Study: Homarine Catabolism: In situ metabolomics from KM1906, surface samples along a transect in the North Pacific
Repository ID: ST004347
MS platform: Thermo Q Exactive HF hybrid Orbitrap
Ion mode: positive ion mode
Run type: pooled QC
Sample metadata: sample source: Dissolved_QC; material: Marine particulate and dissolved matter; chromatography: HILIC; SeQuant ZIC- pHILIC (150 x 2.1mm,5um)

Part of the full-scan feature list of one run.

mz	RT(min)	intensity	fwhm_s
106.066	0.23	2.1e4	27
286.213	0.24	4.1e4	51
136.112	0.24	3.4e4	14
96.056	0.24	2.9e4	47
144.081	0.24	2.9e4	54
208.021	0.24	2.7e4	7
213.065	0.24	2.4e4	51
257.153	0.26	7.3e4	75
432.388	0.26	5.3e4	17
246.243	0.26	3.4e4	9
130.065	0.26	3.1e4	27
142.159	0.26	2.6e4	12
191.164	0.26	2.5e4	8
183.010	0.26	2.4e4	80
104.108	0.26	2.4e4	18
396.395	0.26	2.3e4	9
140.011	0.26	2.0e4	8
138.066	0.26	1.8e4	11
350.327	0.26	1.8e4	9
358.234	0.27	4.0e4	43
424.364	0.27	2.7e4	9
158.097	0.27	2.6e4	45
189.149	0.27	2.2e4	8
216.196	0.27	2.1e4	9
100.040	0.27	2.1e4	15
284.295	0.27	2.0e4	7
136.062	0.29	3.3e4	88
126.092	0.29	2.7e4	24
300.290	0.29	1.9e4	6
131.163	0.30	2.8e4	79
389.216	0.32	2.7e4	26
60.058	0.32	2.6e4	10
90.111	0.32	2.4e4	21
304.285	0.32	2.1e4	7
127.112	0.32	1.9e4	7
262.144	0.35	2.4e4	31
275.278	0.35	2.3e4	39
231.123	0.35	1.9e4	5
315.301	0.37	5.5e4	86
188.948	0.37	3.6e4	86
60.058	0.37	2.9e4	10
230.085	0.37	2.1e4	11
681.485	0.37	2.1e4	7
127.050	0.37	1.9e4	11
135.117	0.37	1.8e4	19
225.135	0.37	1.8e4	8
399.359	0.37	1.8e4	21
141.114	0.38	8.9e4	23
184.038	0.38	2.7e4	49
384.978	0.38	1.8e4	8
82.053	0.40	3.0e4	86
164.107	0.41	2.4e4	18
124.076	0.41	2.0e4	9
275.233	0.43	3.1e4	64
123.081	0.43	2.3e4	13
157.123	0.43	2.2e4	14
153.128	0.43	2.1e4	12
104.037	0.44	3.0e4	82
342.107	0.44	2.3e4	13
124.040	0.44	1.8e4	26
371.327	0.46	4.0e4	84
288.113	0.47	5.2e4	25
125.082	0.47	3.1e4	77
191.128	0.47	2.6e4	27
130.967	0.49	2.1e4	16
300.290	0.49	2.1e4	9
185.117	0.49	2.0e4	5
144.077	0.51	3.9e4	38
255.075	0.51	2.5e4	69
142.086	0.51	2.4e4	12
210.930	0.51	2.3e4	13
84.056	0.51	2.2e4	29
119.086	0.52	2.3e4	10
355.369	0.52	1.9e4	62
237.911	0.52	1.9e4	21
141.114	0.54	1.0e5	10
297.050	0.54	9.0e4	85
181.015	0.54	6.5e4	123
340.394	0.54	2.4e4	36
304.285	0.54	1.9e4	12
227.184	0.57	3.4e4	88
60.058	0.57	3.0e4	7
420.333	0.57	2.3e4	8
126.075	0.57	2.3e4	77
275.176	0.57	1.9e4	9
314.148	0.60	2.5e4	79
107.061	0.60	2.4e4	47
199.049	0.62	2.7e4	42
284.295	0.62	2.3e4	65
111.067	0.62	2.3e4	15
322.910	0.62	2.2e4	9
465.378	0.62	1.9e4	9
153.077	0.63	2.1e4	25
228.123	0.63	2.0e4	12
60.058	0.65	2.7e4	11
256.166	0.65	2.2e4	55
342.107	0.65	2.0e4	6
227.573	0.66	2.0e4	18
185.117	0.68	2.0e4	16
184.108	0.68	2.0e4	6
138.066	0.68	2.0e4	22
186.186	0.68	1.9e4	55
100.040	0.70	2.5e4	57
104.108	0.70	2.1e4	59
160.023	0.70	1.9e4	8
84.045	0.70	1.8e4	14
229.073	0.71	2.5e4	31
213.113	0.71	2.0e4	21
113.071	0.71	2.0e4	34
205.086	0.71	2.0e4	13
134.097	0.71	1.9e4	21
275.176	0.73	2.0e4	8
187.181	0.73	1.8e4	11
202.217	0.73	1.8e4	6
359.205	0.74	3.2e4	70
170.998	0.74	2.3e4	13
141.091	0.74	2.0e4	29
182.118	0.74	2.0e4	31
382.877	0.76	1.9e4	15
126.092	0.76	1.9e4	26
526.432	0.76	1.8e4	8
124.112	0.79	2.0e4	49
243.055	0.80	2.9e4	79
180.102	0.80	2.5e4	74
126.066	0.80	2.1e4	53
399.251	0.80	2.0e4	18
394.353	0.82	2.3e4	41
168.158	0.84	2.7e4	18
135.117	0.84	2.4e4	37
183.102	0.84	2.0e4	7
121.102	0.84	2.0e4	13
139.076	0.84	1.9e4	7
424.364	0.85	2.0e4	31
208.021	0.87	2.1e4	13
141.114	0.88	9.5e4	5
141.984	0.88	8.5e4	460
425.267	0.88	2.8e4	71
231.123	0.88	2.5e4	63
300.202	0.88	1.9e4	13
408.369	0.88	1.8e4	9
103.956	0.91	5.1e4	86
482.406	0.91	2.2e4	73
184.133	0.91	2.0e4	8
141.114	0.93	8.9e4	4
147.984	0.93	3.5e4	64
105.954	0.93	2.5e4	55
140.986	0.93	1.9e4	41
65.027	0.95	2.2e4	67
202.964	0.95	2.1e4	32
340.394	0.98	1.9e4	33
228.232	0.99	3.2e4	68
322.911	0.99	2.1e4	42
356.280	0.99	2.1e4	22
262.238	1.01	2.5e4	73
222.950	1.01	2.4e4	80
258.280	1.01	2.4e4	55
334.311	1.01	2.3e4	71
341.271	1.01	1.9e4	23
227.564	1.02	2.4e4	38
157.097	1.02	1.8e4	6
232.011	1.02	1.8e4	20
142.086	1.02	1.8e4	28
367.332	1.04	2.0e4	42
299.259	1.04	1.8e4	11
60.058	1.05	3.0e4	13
107.967	1.05	2.1e4	28
219.048	1.07	1.8e4	25
344.299	1.09	2.1e4	53
109.065	1.09	2.0e4	18
398.994	1.10	3.3e4	85
342.107	1.10	2.3e4	46
183.018	1.10	2.0e4	30
199.054	1.12	2.0e4	7
81.071	1.12	1.9e4	43
354.337	1.12	1.9e4	38
399.359	1.12	1.8e4	24
139.050	1.13	2.9e4	81
84.045	1.13	1.8e4	19
209.013	1.15	1.0e5	425
145.986	1.15	6.5e4	82
290.252	1.15	2.3e4	21
191.128	1.15	2.2e4	11
138.066	1.15	1.9e4	40
193.134	1.16	3.2e4	24
61.049	1.16	1.9e4	11
447.347	1.16	1.8e4	14
172.097	1.18	2.7e4	48
223.977	1.18	2.5e4	74
110.061	1.18	2.1e4	25
292.014	1.19	4.0e4	34
357.968	1.19	3.1e4	33
243.207	1.21	3.5e4	28
89.060	1.21	3.2e4	84
258.279	1.21	2.2e4	21
203.184	1.21	2.1e4	40
170.998	1.21	2.0e4	28
84.056	1.21	1.9e4	22
227.212	1.23	3.6e4	89
200.238	1.23	2.5e4	57
153.077	1.23	2.1e4	30
